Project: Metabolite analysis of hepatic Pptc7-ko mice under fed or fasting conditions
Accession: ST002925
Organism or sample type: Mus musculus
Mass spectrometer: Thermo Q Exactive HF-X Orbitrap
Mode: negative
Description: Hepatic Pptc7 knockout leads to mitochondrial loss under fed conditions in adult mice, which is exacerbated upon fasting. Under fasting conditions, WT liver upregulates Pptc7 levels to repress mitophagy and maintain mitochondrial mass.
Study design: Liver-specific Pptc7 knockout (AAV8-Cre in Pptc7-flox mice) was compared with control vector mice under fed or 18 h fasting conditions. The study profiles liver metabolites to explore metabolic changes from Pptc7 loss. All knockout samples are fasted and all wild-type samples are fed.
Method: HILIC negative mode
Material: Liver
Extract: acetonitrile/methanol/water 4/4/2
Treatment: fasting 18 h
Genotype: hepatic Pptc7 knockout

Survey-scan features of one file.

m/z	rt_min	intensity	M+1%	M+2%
507.2726	2.11	7.1e5	-	-
117.0313	2.11	5.9e5	-	-
886.5531	2.12	3.3e6	33	10
384.1522	2.12	2.5e6	17	-
857.5181	2.12	7.5e5	-	-
131.0339	2.13	2.9e6	-	-
256.1914	2.13	1.8e6	-	-
213.0430	2.14	1.6e6	-	-
407.2801	2.14	1.0e6	-	-
405.2643	2.14	1.0e6	27	-
226.1443	2.16	1.4e6	-	-
71.0491	2.16	1.2e6	-	-
232.6941	2.16	8.7e5	-	-
228.1600	2.17	1.7e6	18	-
128.0165	2.18	8.8e5	-	-
74.0236	2.19	9.2e5	-	-
257.1754	2.19	6.3e5	-	-
362.2051	2.20	1.4e6	-	-
157.0860	2.20	9.9e5	-	-
210.9310	2.20	7.9e5	-	-
574.8026	2.20	7.5e5	-	-
363.2179	2.20	7.5e5	-	-
346.0628	2.20	7.2e5	-	-
359.1862	2.20	6.3e5	-	-
118.9258	2.20	5.9e5	-	-
117.9276	2.21	2.1e6	-	-
134.8936	2.21	8.6e5	-	-
130.9562	2.21	8.0e5	-	-
173.1003	2.22	2.6e6	-	-
85.0033	2.22	2.3e6	-	-
170.0814	2.22	2.0e6	-	-
139.0061	2.22	1.2e6	-	-
83.0240	2.22	8.6e5	-	-
194.9051	2.22	7.3e5	-	-
196.9017	2.22	6.1e5	-	-
146.9744	2.22	5.8e5	-	-
315.1743	2.23	3.7e6	16	-
129.0183	2.23	3.7e6	-	-
379.2123	2.23	2.5e6	23	-
294.9419	2.23	2.3e6	-	-
111.0077	2.23	2.2e6	-	-
440.1054	2.23	1.9e6	23	-
463.9994	2.23	1.8e6	-	-
530.2793	2.23	1.7e6	32	-
242.1393	2.23	1.4e6	-	-
216.1236	2.23	1.3e6	-	-
439.1941	2.23	1.2e6	-	-
281.0887	2.23	1.0e6	-	-
386.0771	2.23	9.3e5	-	-
393.2645	2.23	8.5e5	-	-
365.2330	2.23	8.3e5	-	-
328.9633	2.23	6.4e5	-	-
464.0541	2.23	6.3e5	-	-
766.5391	2.24	4.6e6	51	16
293.9448	2.24	3.2e6	12	-
206.0816	2.24	3.0e6	-	-
714.5078	2.24	3.0e6	-	-
619.2888	2.24	2.6e6	31	-
738.5079	2.24	2.6e6	42	-
222.0259	2.24	2.5e6	-	-
352.8575	2.24	2.3e6	27	-
572.8051	2.24	2.3e6	41	-
528.2633	2.24	2.2e6	28	-
599.3199	2.24	2.1e6	30	-
512.8380	2.24	2.0e6	34	-
790.5390	2.24	1.9e6	-	-
740.5231	2.24	1.8e6	41	-
379.2515	2.24	1.5e6	20	-
452.8170	2.24	1.5e6	37	-
788.5232	2.24	1.5e6	-	-
742.5391	2.24	1.4e6	52	-
470.8275	2.24	1.4e6	-	-
522.3293	2.24	1.3e6	30	-
723.4790	2.24	1.3e6	84	-
541.9777	2.24	1.1e6	39	-
251.0781	2.24	9.9e5	-	-
550.3604	2.24	9.6e5	-	-
434.8062	2.24	8.8e5	-	-
227.2012	2.24	8.5e5	-	-
253.1441	2.24	8.3e5	-	-
143.1068	2.24	8.1e5	-	-
431.2282	2.24	7.8e5	-	-
304.9998	2.24	7.0e5	-	-
632.7723	2.24	7.0e5	-	-
508.8125	2.24	6.6e5	-	-
301.1585	2.24	6.6e5	-	-
377.1965	2.24	6.0e5	-	-
200.1285	2.25	5.6e6	12	-
173.0083	2.25	4.2e6	-	-
533.1860	2.25	3.7e6	22	-
186.1128	2.25	3.1e6	10	-
430.8350	2.25	2.3e6	32	25
281.2483	2.25	2.2e6	25	-
275.9300	2.25	2.0e6	-	-
199.1697	2.25	1.9e6	-	-
398.1313	2.25	1.8e6	16	-
101.0597	2.25	1.7e6	-	-
227.0224	2.25	1.7e6	-	-
201.1126	2.25	1.6e6	-	-
157.1224	2.25	1.2e6	-	-
313.8975	2.25	1.1e6	-	-
295.8872	2.25	1.1e6	-	-
145.0860	2.25	1.1e6	-	-
130.0863	2.25	1.0e6	-	-
214.1079	2.25	1.0e6	-	-
313.1192	2.25	9.0e5	-	-
214.9135	2.25	8.9e5	-	-
229.1441	2.25	8.9e5	-	-
208.0608	2.25	8.8e5	-	-
85.0284	2.25	7.6e5	-	-
115.0754	2.25	7.5e5	-	-
192.0658	2.25	6.6e5	-	-
198.1128	2.25	6.1e5	-	-
250.9861	2.25	6.1e5	-	-
188.9854	2.25	5.9e5	-	-
142.9976	2.25	4.3e6	9	-
158.0813	2.25	4.1e6	-	-
326.0559	2.25	3.4e6	13	-
112.9869	2.25	2.6e6	-	-
145.0133	2.25	1.5e6	-	-
71.0127	2.25	1.4e6	-	-
125.0234	2.25	1.4e6	-	-
279.2326	2.25	1.3e6	28	-
412.8243	2.25	9.6e5	31	-
129.0911	2.25	8.6e5	-	-
137.0347	2.25	8.5e5	-	-
253.2170	2.25	7.4e5	-	-
171.1382	2.25	7.3e5	-	-
177.0217	2.25	7.3e5	-	-
216.0144	2.25	6.1e5	-	-
274.8798	2.26	1.9e6	-	-
208.0721	2.26	7.9e5	-	-
789.5270	2.26	6.3e5	-	-
84.9501	2.27	3.6e6	-	-
135.9700	2.27	3.3e6	-	-
494.8277	2.27	2.4e6	38	-
392.8505	2.27	2.0e6	-	-
310.9559	2.27	2.0e6	15	-
791.5423	2.27	9.1e5	44	-
185.0117	2.27	6.5e5	-	-
672.7642	2.27	6.0e5	-	-
174.9538	2.28	4.1e6	-	-
314.8732	2.28	2.4e6	-	-
594.7872	2.28	9.8e5	-	-
233.9776	2.28	8.5e5	-	-
286.0414	2.28	6.9e5	-	-
514.8355	2.28	6.8e5	-	-
101.0233	2.31	3.3e6	-	-
155.9459	2.31	1.4e6	-	-
392.9049	2.32	2.4e6	-	-
332.8836	2.32	2.3e6	21	-
267.0927	2.32	2.1e6	-	-
414.8867	2.32	1.9e6	22	-
474.8533	2.32	1.8e6	30	-
254.9062	2.32	1.8e6	-	-
315.9266	2.32	1.8e6	-	-
336.9093	2.32	1.7e6	17	-
436.8570	2.32	1.6e6	-	-
146.9074	2.32	1.6e6	-	-
516.2804	2.32	1.5e6	-	-
375.8937	2.32	1.4e6	-	-
396.9304	2.32	1.4e6	-	-
516.8096	2.32	1.0e6	47	-
234.9755	2.32	6.1e5	-	-
194.9391	2.32	5.9e5	-	-
374.9483	2.32	5.8e5	-	-
229.0353	2.33	1.8e6	24	-
142.0137	2.33	1.0e6	-	-
376.8902	2.33	9.6e5	-	-
534.8200	2.33	9.4e5	29	-
337.2357	2.33	7.1e5	-	-
450.8349	2.33	6.5e5	-	-
452.8715	2.33	6.2e5	-	-
336.9634	2.33	6.2e5	-	-
180.0328	2.34	2.4e6	-	-
114.9352	2.35	4.4e6	-	-
116.9334	2.35	1.9e6	-	-
183.0152	2.35	1.1e6	-	-
148.9056	2.35	7.1e5	-	-
330.9013	2.36	7.7e5	-	-
140.0092	2.38	4.0e6	-	-
84.9501	2.38	3.4e6	-	-
97.0033	2.38	1.2e6	-	-
92.0243	2.38	9.5e5	-	-
156.9432	2.38	8.9e5	-	-
172.0355	2.38	8.0e5	-	-
147.0289	2.39	2.2e6	-	-
112.0142	2.39	1.0e6	-	-
456.8429	2.39	8.9e5	-	-
396.8760	2.39	8.0e5	-	-
315.8725	2.39	6.1e5	-	-
107.0352	2.39	2.5e6	-	-
312.0948	2.39	8.5e5	-	-
134.0174	2.40	7.6e5	-	-
118.0580	2.42	2.9e6	15	-
276.9427	2.42	7.0e5	-	-
178.0713	2.42	6.9e5	-	-
254.9607	2.43	4.9e6	-	-
84.9501	2.43	3.4e6	-	-
135.0433	2.43	3.0e6	-	-
114.9352	2.44	4.1e6	-	-
124.9705	2.44	8.0e5	-	-
91.0290	2.45	1.0e6	-	-
226.1443	2.46	8.5e5	-	-
295.0415	2.46	7.1e5	-	-
384.1521	2.47	3.9e6	17	-
596.2877	2.47	1.2e6	27	-
356.1208	2.47	8.3e5	-	-
114.9352	2.48	4.3e6	-	-
328.1157	2.48	1.1e6	-	-
228.1600	2.48	1.1e6	15	-
575.1420	2.48	1.0e6	-	-
125.8991	2.49	1.0e6	-	-
330.0888	2.50	2.0e6	-	-
408.0589	2.50	7.4e5	-	-
134.1453	2.51	1.2e6	-	-
171.0421	2.52	8.2e5	-	-
134.0186	2.52	7.7e5	-	-
85.0033	2.54	2.2e6	-	-
136.0063	2.54	1.4e6	-	-
119.9459	2.54	1.3e6	-	-
213.0374	2.54	1.1e6	-	-
116.9716	2.55	9.7e5	-	-
370.1000	2.57	1.2e6	-	-
135.9699	2.59	2.9e6	-	-
123.9010	2.59	2.3e6	-	-
210.9310	2.59	6.5e5	-	-
208.9340	2.60	1.9e6	-	-
91.0291	2.60	1.1e6	-	-
112.9982	2.63	9.6e5	-	-
135.9700	2.64	2.6e6	-	-
213.0431	2.66	6.7e5	-	-
71.0491	2.66	6.1e5	-	-
244.8968	2.67	8.9e5	-	-
199.0581	2.68	2.1e6	11	-
361.2018	2.70	3.0e6	23	-
202.0326	2.70	2.2e6	-	-
124.0006	2.70	2.2e6	-	-
285.2069	2.70	2.1e6	20	-
291.0207	2.70	1.3e6	-	-
116.9730	2.72	5.8e5	-	-
136.0064	2.74	4.3e6	-	-
186.1128	2.75	2.1e6	9	-
305.0228	2.75	9.8e5	-	-
443.3011	2.77	6.1e5	-	-
116.9334	2.77	1.9e6	-	-
116.0244	2.81	1.7e6	-	-
276.9686	2.82	1.2e6	-	-
185.0060	2.82	6.2e5	-	-
122.0213	2.82	5.9e5	-	-
267.1599	2.86	1.7e6	17	-
116.9334	2.87	1.9e6	-	-
128.0091	2.87	8.6e5	-	-
135.9700	2.88	2.9e6	-	-
253.1442	2.90	7.5e5	-	-
261.0239	2.91	6.5e5	-	-
91.0291	2.92	1.1e6	-	-
509.2886	2.93	8.4e5	-	-
125.8991	2.93	6.5e5	-	-
594.2717	2.94	1.1e6	-	-
385.2229	2.95	2.6e6	-	-
157.0122	2.97	2.4e6	-	-
200.1285	2.98	4.8e6	-	-
386.2261	2.98	5.9e5	-	-
308.9961	2.99	1.4e6	-	-
135.0010	3.01	9.8e5	-	-
507.2725	3.02	1.4e6	25	-
175.0240	3.02	8.2e5	-	-
99.0077	3.02	7.4e5	-	-
255.9848	3.05	8.9e5	-	-
347.0728	3.06	4.8e6	13	-
115.0390	3.07	2.3e6	-	-
201.1126	3.07	9.4e5	-	-
84.9501	3.10	3.3e6	-	-
256.9771	3.10	6.2e5	-	-
117.9276	3.11	6.4e5	-	-
135.9699	3.15	2.5e6	-	-
91.0291	3.16	1.0e6	-	-
330.9780	3.17	6.2e5	-	-
217.0337	3.19	5.7e6	9	-
299.0370	3.19	1.6e6	-	-
154.8754	3.19	6.5e5	-	-
401.0822	3.21	5.3e6	18	-
220.0082	3.21	4.2e6	7	-
136.0273	3.21	3.5e6	6	-
371.2071	3.21	1.2e6	-	-
375.0542	3.21	1.0e6	-	-
390.9448	3.21	7.9e5	-	-
483.0854	3.22	2.2e6	19	-
885.5496	3.22	1.3e6	-	-
309.0252	3.22	7.1e5	-	-
417.0563	3.22	6.4e5	-	-
321.0188	3.22	5.9e5	-	-
135.0602	3.23	8.1e5	-	-
93.0084	3.24	1.4e6	-	-
135.0013	3.24	1.2e6	-	-
85.0033	3.28	1.9e6	-	-
135.0026	3.28	8.5e5	-	-
197.9893	3.28	6.3e5	-	-
242.8158	3.30	1.2e6	-	-
91.0291	3.30	1.1e6	-	-
243.3045	3.30	1.1e6	-	-
488.1349	3.32	1.3e6	24	-
407.0681	3.32	1.0e6	-	-
540.9323	3.32	5.8e5	-	-
279.0386	3.33	3.7e6	-	-
509.1133	3.33	2.8e6	26	-
886.5530	3.33	7.3e5	-	-
540.9864	3.33	6.4e5	-	-
458.9833	3.34	1.2e6	27	-
122.0237	3.34	9.1e5	-	-
359.1093	3.34	6.2e5	-	-
331.0780	3.35	4.0e6	-	-
200.0557	3.35	3.2e6	9	-
303.0287	3.35	1.9e6	12	-
124.0063	3.35	1.6e6	-	-
333.0936	3.35	1.2e6	-	-
281.0357	3.35	1.2e6	-	-
416.1670	3.35	1.0e6	23	-
286.0677	3.35	7.8e5	-	-
152.0344	3.36	2.1e6	9	-
82.0287	3.36	2.1e6	-	-
140.0343	3.36	1.9e6	-	-
244.0591	3.36	8.6e5	-	-
111.0189	3.37	4.9e6	-	-
119.9750	3.37	3.4e6	-	-
135.9700	3.37	2.9e6	-	-
347.1091	3.37	2.3e6	-	-
304.0866	3.37	1.4e6	-	-
347.0469	3.37	1.3e6	-	-
462.9548	3.37	1.1e6	-	-
283.1911	3.37	1.1e6	-	-
328.0395	3.37	1.0e6	-	-
361.1249	3.37	1.0e6	-	-
591.1165	3.37	1.0e6	-	-
341.0389	3.37	6.5e5	-	-
116.0244	3.38	1.8e6	-	-
210.0435	3.40	2.1e6	-	-
245.0774	3.40	2.2e6	14	-
88.0110	3.45	8.3e5	-	-
169.0109	3.47	1.1e6	-	-
93.0084	3.49	1.3e6	-	-
171.9855	3.51	7.8e5	-	-
255.0885	3.52	8.4e5	-	-
112.0506	3.53	1.9e6	-	-
134.0462	3.54	2.6e6	-	-
85.0033	3.54	2.1e6	-	-
91.0291	3.54	1.1e6	-	-
149.0445	3.54	6.1e5	-	-
235.9531	3.56	3.1e6	-	-
142.0193	3.56	2.3e6	-	-
313.9306	3.58	1.2e6	-	-
434.8609	3.59	5.5e6	-	-
244.8967	3.59	1.1e6	-	-
456.8429	3.59	7.7e5	-	-
112.0506	3.59	2.0e6	-	-
494.8277	3.59	1.5e6	34	-
474.8534	3.59	1.3e6	-	-
91.0290	3.59	1.1e6	-	-
357.2215	3.59	1.1e6	-	-
572.8052	3.59	1.0e6	-	-
516.8097	3.59	8.2e5	-	-
209.0660	3.59	7.0e5	-	-
392.8505	3.60	1.1e6	31	20
197.0423	3.60	1.1e6	-	-
337.2357	3.60	6.9e5	-	-
222.0259	3.61	6.6e5	-	-
414.8867	3.62	1.5e6	-	-
436.8566	3.62	9.7e5	-	-
516.2810	3.62	8.7e5	-	-
452.8170	3.62	7.9e5	36	-
594.7873	3.62	7.6e5	-	-
534.8200	3.62	6.2e5	-	-
164.0569	3.63	9.8e5	-	-
470.8276	3.63	6.2e5	-	-
167.9309	3.63	6.0e5	-	-
435.8605	3.70	1.5e6	-	-
112.0393	3.70	1.3e6	-	-
512.8382	3.70	1.1e6	-	-
91.0291	3.70	1.1e6	-	-
516.2885	3.70	1.0e6	-	-
140.9854	3.72	4.6e6	-	-
116.0243	3.72	1.6e6	-	-
104.0423	3.72	1.5e6	-	-
112.0393	3.73	1.6e6	-	-
150.9927	3.79	7.4e5	-	-
91.0290	3.80	9.5e5	-	-
112.9868	3.80	6.1e5	-	-
150.9905	3.80	1.1e6	-	-
257.1755	3.81	2.7e6	14	-
251.0782	3.81	6.2e5	-	-
116.0243	3.82	1.7e6	-	-
151.0604	3.86	1.3e6	-	-
214.0212	3.87	5.5e6	-	-
150.9043	3.87	3.9e6	-	-
151.1443	3.87	3.2e6	-	-
303.0593	3.87	1.5e6	-	-
406.9396	3.87	8.4e5	-	-
151.1483	3.87	8.4e5	-	-
140.9070	3.87	6.8e5	-	-
